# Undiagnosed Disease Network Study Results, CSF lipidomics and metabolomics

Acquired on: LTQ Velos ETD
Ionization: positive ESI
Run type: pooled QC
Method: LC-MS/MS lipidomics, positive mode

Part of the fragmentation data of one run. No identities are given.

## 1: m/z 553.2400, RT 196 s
{130.1713, 5}; {195.0409, 10}; {271.0879, 5}; {369.1828, 6}; {398.7830, 5}; {400.2367, 4}; {439.1280, 29}; {493.0746, 5}; {495.1904, 100}; {517.1658, 5}

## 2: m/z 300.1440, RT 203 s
{142.9988, 10}; {144.0013, 6}; {148.9946, 7}; {155.1464, 7}; {156.1155, 4}; {160.1944, 7}; {168.1136, 10}; {170.0425, 5}; {202.1672, 4}; {212.2601, 5}; {214.9980, 5}; {218.2043, 4}; {224.1922, 5}; {225.1361, 9}; {226.2536, 8}; {228.9435, 5}; {237.1468, 8}; {239.2296, 4}; {240.2520, 22}; {240.9961, 31}; {241.8751, 6}; {244.1718, 7}; {254.2594, 15}; {255.2906, 6}; {257.0271, 42}; {258.1194, 10}; {259.0287, 4}; {261.8908, 10}; {264.1724, 29}; {265.2616, 11}; {267.2321, 11}; {268.2709, 45}; {272.2588, 5}; {282.1260, 100}; {283.1983, 83}; {284.0674, 14}

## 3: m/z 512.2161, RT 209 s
{227.1614, 2}; {354.1183, 2}; {369.3805, 2}; {386.2928, 7}; {401.2438, 3}; {427.2197, 3}; {436.3347, 2}; {452.0568, 2}; {454.2924, 10}; {467.9930, 2}; {471.1665, 3}; {476.3727, 3}; {493.4323, 2}; {494.5101, 19}; {495.2272, 100}; {496.1693, 2}; {503.6102, 3}

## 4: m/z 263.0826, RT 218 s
{109.0045, 1}; {127.0153, 1}; {231.0567, 25}; {249.0675, 11}; {263.0829, 100}

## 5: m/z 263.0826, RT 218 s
{107.0462, 3}; {123.1016, 7}; {125.0723, 2}; {145.1904, 5}; {146.1879, 2}; {147.1140, 6}; {149.1505, 13}; {151.0804, 11}; {153.1473, 3}; {159.1795, 10}; {163.0865, 2}; {165.1909, 6}; {173.9966, 7}; {177.1848, 3}; {180.1637, 7}; {181.1964, 6}; {189.1726, 9}; {190.1857, 3}; {191.1042, 3}; {192.2150, 2}; {193.1517, 8}; {203.1721, 39}; {205.1103, 12}; {207.1073, 7}; {217.1898, 18}; {219.2762, 4}; {221.1404, 16}; {225.1913, 3}; {227.0802, 17}; {231.1660, 23}; {233.2091, 2}; {235.2654, 15}; {240.0729, 4}; {244.3099, 17}; {245.2797, 100}; {246.2122, 14}

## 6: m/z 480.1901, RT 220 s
{108.8785, 2}; {127.0150, 4}; {141.1669, 2}; {179.0466, 100}; {180.0399, 16}; {180.0512, 13}; {195.0417, 12}; {211.0725, 10}; {212.0769, 3}; {269.1299, 5}; {275.0098, 4}; {276.1996, 2}; {277.2158, 3}; {278.9136, 2}; {337.7362, 2}; {351.0403, 13}; {353.1878, 4}; {354.1914, 7}; {369.1815, 5}; {407.1019, 90}; {423.1339, 15}; {424.1298, 21}; {463.1644, 66}; {480.1954, 27}

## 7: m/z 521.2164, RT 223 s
{123.1101, 9}; {211.2215, 22}; {226.0558, 9}; {237.2225, 16}; {265.2953, 11}; {285.2279, 7}; {311.8167, 7}; {315.0241, 7}; {334.3792, 7}; {346.4089, 9}; {351.1175, 8}; {387.2230, 7}; {389.0580, 8}; {393.3935, 9}; {403.1749, 12}; {423.2705, 11}; {436.2437, 11}; {439.1496, 8}; {445.3707, 13}; {448.4805, 17}; {451.2349, 13}; {456.7318, 12}; {460.9351, 52}; {463.1492, 53}; {476.8848, 24}; {477.9793, 17}; {485.0225, 24}; {486.1965, 7}; {489.3766, 31}; {493.2615, 10}; {495.1280, 8}; {502.5822, 74}; {503.3428, 100}; {504.4048, 70}; {512.4556, 13}; {516.5142, 10}

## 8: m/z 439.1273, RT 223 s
{127.0154, 8}; {165.0311, 9}; {175.0156, 3}; {179.0468, 7}; {189.0312, 4}; {195.0417, 72}; {209.0573, 4}; {227.0470, 7}; {239.0468, 2}; {245.0938, 5}; {257.0573, 4}; {283.1093, 11}; {313.1198, 100}; {383.0657, 6}; {439.1282, 69}

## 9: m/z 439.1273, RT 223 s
{165.0137, 3}; {179.0523, 2}; {195.0137, 53}; {283.0386, 7}; {313.1224, 100}; {383.0414, 32}; {421.2844, 3}

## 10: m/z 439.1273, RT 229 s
{112.9995, 2}; {127.0154, 8}; {165.0309, 12}; {175.0155, 3}; {179.0467, 7}; {189.0311, 6}; {195.0416, 96}; {209.0571, 4}; {227.0467, 7}; {239.0463, 2}; {245.0936, 5}; {257.0572, 3}; {283.1091, 10}; {313.1196, 100}; {383.0653, 7}; {439.1279, 76}

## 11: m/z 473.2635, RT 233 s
{167.1236, 16}; {226.8625, 12}; {277.0717, 8}; {301.0023, 14}; {302.3039, 18}; {326.3405, 8}; {336.2454, 11}; {341.2767, 15}; {353.2144, 15}; {356.9435, 9}; {369.1106, 22}; {371.2843, 11}; {383.3799, 12}; {385.2794, 15}; {388.1685, 16}; {391.2286, 14}; {397.1899, 12}; {410.2164, 7}; {412.3931, 21}; {413.0968, 56}; {414.9749, 73}; {417.1615, 29}; {426.3766, 9}; {429.0475, 19}; {430.3269, 12}; {434.2805, 10}; {436.2916, 8}; {437.2426, 21}; {440.3087, 16}; {441.2042, 26}; {445.2637, 26}; {446.2282, 10}; {454.4019, 38}; {455.3796, 100}; {456.3786, 36}; {464.9767, 9}

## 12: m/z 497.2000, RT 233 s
{127.0153, 9}; {165.0309, 8}; {166.0346, 3}; {179.0466, 9}; {180.0499, 3}; {181.0258, 24}; {182.0295, 8}; {183.0304, 5}; {189.0315, 3}; {195.0415, 64}; {196.0450, 29}; {197.0460, 22}; {209.0576, 4}; {210.0607, 3}; {211.0622, 2}; {227.0468, 3}; {228.0499, 2}; {245.0939, 5}; {246.0968, 3}; {247.0995, 3}; {283.1089, 7}; {284.1126, 11}; {285.1147, 6}; {313.1193, 17}; {314.1232, 28}; {315.1252, 20}; {369.1821, 20}; {370.1854, 53}; {371.1879, 54}; {384.0686, 5}; {385.0705, 5}; {439.1277, 15}; {440.1313, 83}; {441.1331, 100}; {497.1961, 81}

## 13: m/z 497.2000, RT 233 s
{195.1383, 4}; {369.2014, 2}; {370.1904, 10}; {371.1862, 5}; {439.2326, 22}; {440.1711, 100}; {441.0791, 72}

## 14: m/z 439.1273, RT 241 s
{112.9996, 3}; {127.0154, 8}; {165.0310, 12}; {175.0153, 3}; {179.0467, 7}; {181.0260, 2}; {189.0310, 6}; {195.0416, 98}; {209.0572, 4}; {227.0468, 8}; {239.0467, 2}; {245.0938, 6}; {257.0571, 4}; {283.1092, 10}; {313.1196, 100}; {383.0654, 7}; {439.1281, 75}

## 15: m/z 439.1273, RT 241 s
{165.0264, 4}; {179.0406, 3}; {194.9875, 81}; {209.0975, 2}; {283.0461, 9}; {313.0888, 100}; {383.0158, 40}; {409.1135, 2}; {421.3011, 2}

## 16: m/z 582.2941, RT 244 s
{495.1872, 100}; {519.3398, 3}; {522.1558, 3}; {523.2159, 4}; {524.3466, 5}; {525.2163, 4}; {563.6990, 4}; {564.5999, 4}; {565.3298, 10}

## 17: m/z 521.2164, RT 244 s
{109.0924, 10}; {186.2346, 6}; {194.2367, 6}; {211.1405, 7}; {221.9633, 9}; {237.0982, 15}; {277.2628, 6}; {293.2251, 7}; {318.3520, 7}; {320.7531, 6}; {358.2868, 7}; {365.2115, 14}; {399.2781, 10}; {403.1494, 6}; {417.7813, 8}; {423.3143, 7}; {436.2679, 6}; {445.1873, 8}; {452.1938, 7}; {459.3573, 9}; {461.2047, 41}; {463.2795, 33}; {465.0992, 6}; {467.4569, 7}; {477.0160, 10}; {485.0352, 16}; {486.4698, 7}; {488.9845, 22}; {489.6651, 15}; {491.4746, 17}; {501.8284, 12}; {502.5910, 19}; {503.3892, 100}; {504.3521, 74}; {506.4678, 10}; {512.3968, 9}

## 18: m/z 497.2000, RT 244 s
{127.0153, 12}; {165.0308, 5}; {166.0347, 2}; {175.0150, 2}; {179.0466, 10}; {180.0500, 5}; {181.0258, 27}; {182.0293, 9}; {183.0300, 6}; {189.0316, 2}; {195.0416, 70}; {196.0449, 34}; {197.0460, 21}; {209.0571, 6}; {210.0604, 3}; {227.0466, 4}; {228.0500, 2}; {245.0942, 4}; {246.0966, 4}; {257.0567, 2}; {283.1090, 8}; {284.1123, 12}; {285.1149, 6}; {313.1193, 20}; {314.1231, 36}; {315.1253, 21}; {369.1825, 21}; {370.1855, 65}; {371.1879, 56}; {384.0688, 6}; {385.0708, 5}; {439.1277, 17}; {440.1313, 91}; {441.1331, 100}; {497.1960, 80}

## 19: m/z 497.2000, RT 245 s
{195.0401, 4}; {369.2576, 3}; {370.2255, 11}; {371.2231, 6}; {439.3072, 24}; {440.2012, 100}; {441.0909, 83}; {497.1975, 4}

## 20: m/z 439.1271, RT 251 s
{127.0152, 8}; {165.0309, 11}; {175.0152, 3}; {179.0466, 7}; {189.0309, 6}; {195.0415, 87}; {209.0571, 5}; {227.0468, 8}; {239.0465, 2}; {245.0936, 5}; {257.0570, 4}; {283.1089, 11}; {313.1194, 100}; {383.0652, 6}; {439.1278, 72}

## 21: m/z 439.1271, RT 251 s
{164.9890, 3}; {178.9829, 3}; {195.0246, 69}; {209.0879, 2}; {259.2426, 2}; {283.0903, 8}; {313.0883, 100}; {313.7429, 3}; {383.0113, 36}; {409.1129, 2}

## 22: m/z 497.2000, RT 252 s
{112.9993, 2}; {127.0153, 13}; {165.0310, 9}; {166.0339, 3}; {179.0465, 8}; {180.0501, 4}; {181.0258, 27}; {182.0292, 10}; {183.0301, 5}; {189.0308, 2}; {195.0416, 74}; {196.0449, 34}; {197.0460, 23}; {209.0571, 6}; {210.0613, 3}; {227.0467, 4}; {228.0499, 3}; {245.0935, 5}; {246.0967, 5}; {247.0987, 3}; {283.1086, 8}; {284.1124, 11}; {285.1150, 5}; {313.1196, 18}; {314.1232, 35}; {315.1254, 22}; {369.1823, 20}; {370.1855, 61}; {371.1880, 51}; {383.0670, 2}; {384.0685, 5}; {385.0707, 5}; {439.1281, 20}; {440.1314, 100}; {441.1332, 97}; {497.1961, 85}

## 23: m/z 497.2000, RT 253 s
{195.0434, 4}; {369.2016, 2}; {370.1875, 11}; {371.1725, 5}; {439.3296, 27}; {440.1802, 100}; {441.0478, 65}

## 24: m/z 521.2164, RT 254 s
{135.0320, 9}; {183.2334, 11}; {186.1907, 9}; {209.1772, 13}; {226.2205, 8}; {237.2688, 14}; {251.2551, 8}; {280.2470, 10}; {326.2653, 12}; {334.3200, 19}; {343.2206, 14}; {348.9535, 13}; {350.3321, 18}; {355.1526, 15}; {385.2015, 16}; {387.2471, 8}; {402.1784, 10}; {407.3956, 11}; {447.4633, 10}; {449.2365, 16}; {452.2592, 11}; {453.2129, 8}; {459.3391, 11}; {460.8855, 66}; {462.3136, 9}; {463.3219, 27}; {465.3395, 14}; {478.9411, 12}; {485.2946, 21}; {487.4880, 8}; {489.4988, 18}; {490.3980, 29}; {503.4423, 100}; {504.3864, 98}; {512.7955, 28}; {518.2406, 19}

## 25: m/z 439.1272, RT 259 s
{112.9996, 2}; {127.0153, 8}; {165.0310, 12}; {175.0154, 3}; {179.0466, 7}; {189.0309, 6}; {195.0416, 95}; {209.0571, 4}; {227.0468, 8}; {239.0461, 2}; {245.0934, 5}; {257.0572, 4}; {283.1089, 11}; {313.1195, 100}; {383.0655, 7}; {439.1278, 78}

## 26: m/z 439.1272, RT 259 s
{165.1314, 3}; {179.1501, 2}; {195.0176, 71}; {283.0587, 7}; {313.1409, 100}; {383.0614, 35}

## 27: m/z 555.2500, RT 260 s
{429.2513, 4}; {452.0443, 2}; {495.1371, 43}; {496.1379, 100}; {497.1650, 87}; {498.2708, 2}; {527.2451, 2}

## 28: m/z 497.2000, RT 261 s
{127.0154, 10}; {165.0309, 8}; {166.0345, 3}; {167.0354, 3}; {179.0467, 9}; {180.0497, 3}; {181.0258, 27}; {182.0291, 10}; {183.0301, 5}; {195.0416, 74}; {196.0450, 34}; {197.0461, 21}; {209.0572, 7}; {210.0607, 3}; {227.0465, 3}; {228.0493, 3}; {245.0935, 4}; {246.0968, 4}; {247.0985, 2}; {283.1093, 8}; {284.1124, 10}; {285.1150, 6}; {313.1195, 19}; {314.1231, 35}; {315.1256, 20}; {340.1762, 3}; {369.1822, 21}; {370.1854, 68}; {371.1880, 54}; {383.0641, 3}; {384.0684, 5}; {385.0712, 4}; {439.1279, 20}; {440.1313, 99}; {441.1331, 100}; {497.1962, 80}

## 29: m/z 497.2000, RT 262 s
{195.0515, 4}; {369.2098, 3}; {370.2114, 11}; {371.2209, 7}; {439.3427, 25}; {440.1933, 100}; {441.0772, 78}; {441.7740, 2}

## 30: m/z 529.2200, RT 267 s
{101.0596, 5}; {127.0153, 79}; {128.0186, 10}; {129.0195, 18}; {179.0467, 10}; {180.0499, 6}; {181.0511, 3}; {189.0310, 18}; {190.0346, 9}; {191.0356, 6}; {197.0572, 17}; {198.0603, 7}; {199.0617, 7}; {227.0678, 79}; {228.0711, 49}; {229.0724, 47}; {241.0623, 16}; {242.0657, 13}; {243.0675, 10}; {245.0936, 35}; {246.0966, 29}; {247.0989, 22}; {401.2084, 25}; {402.2114, 24}; {403.2145, 100}; {529.2219, 5}

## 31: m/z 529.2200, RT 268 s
{126.9680, 8}; {197.0405, 3}; {227.0520, 50}; {228.0365, 28}; {229.0537, 21}; {245.0959, 2}; {372.2285, 3}; {373.2372, 4}; {401.2329, 30}; {402.2183, 82}; {403.1631, 100}; {403.7838, 3}; {472.0901, 5}; {473.0756, 7}

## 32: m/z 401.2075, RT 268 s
{189.0436, 32}; {241.1312, 6}; {245.0412, 100}; {301.1095, 5}; {345.1809, 3}

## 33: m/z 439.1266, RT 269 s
{112.9995, 2}; {127.0153, 6}; {165.0310, 12}; {179.0466, 6}; {189.0309, 6}; {195.0416, 100}; {209.0572, 4}; {227.0468, 6}; {245.0935, 6}; {257.0570, 3}; {283.1090, 8}; {313.1196, 77}; {383.0654, 6}; {439.1279, 68}

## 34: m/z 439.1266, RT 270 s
{165.0615, 3}; {179.0635, 3}; {195.0181, 100}; {259.0932, 4}; {283.0324, 6}; {313.0711, 99}; {383.0311, 45}

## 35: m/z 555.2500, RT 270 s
{255.0354, 4}; {429.2265, 9}; {495.2172, 47}; {496.2480, 100}; {497.2708, 94}; {527.2017, 2}; {537.3267, 2}

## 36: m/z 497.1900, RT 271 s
{127.0154, 9}; {165.0310, 8}; {166.0344, 3}; {175.0148, 2}; {179.0468, 9}; {180.0500, 3}; {181.0260, 27}; {182.0294, 9}; {183.0300, 5}; {189.0314, 2}; {195.0417, 73}; {196.0451, 35}; {197.0461, 23}; {209.0574, 7}; {210.0610, 3}; {227.0466, 3}; {228.0507, 3}; {245.0942, 4}; {246.0973, 4}; {247.1000, 2}; {283.1089, 8}; {284.1126, 11}; {285.1151, 5}; {313.1198, 19}; {314.1234, 36}; {315.1256, 18}; {369.1826, 19}; {370.1857, 64}; {371.1883, 51}; {383.0625, 2}; {384.0694, 5}; {385.0702, 5}; {439.1281, 20}; {440.1315, 93}; {441.1334, 100}; {497.1965, 85}

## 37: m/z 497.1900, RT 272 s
{195.0921, 4}; {369.2386, 2}; {370.2128, 11}; {371.2078, 5}; {439.2806, 22}; {440.2076, 100}; {441.0998, 68}; {497.1856, 3}

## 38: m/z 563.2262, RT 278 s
{127.0158, 2}; {165.0310, 3}; {179.0469, 3}; {181.0258, 6}; {195.0413, 32}; {209.0570, 3}; {245.0941, 2}; {283.1084, 5}; {313.1191, 16}; {339.1679, 2}; {369.1819, 40}; {383.0646, 3}; {439.1280, 83}; {495.1904, 100}

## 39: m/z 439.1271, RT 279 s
{112.9995, 2}; {165.0309, 12}; {189.0309, 6}; {195.0415, 100}; {245.0935, 6}; {313.1194, 16}; {383.0651, 4}; {439.1277, 37}

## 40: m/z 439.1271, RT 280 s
{165.0741, 3}; {195.0128, 100}; {259.0873, 3}; {313.0772, 21}; {382.9907, 30}
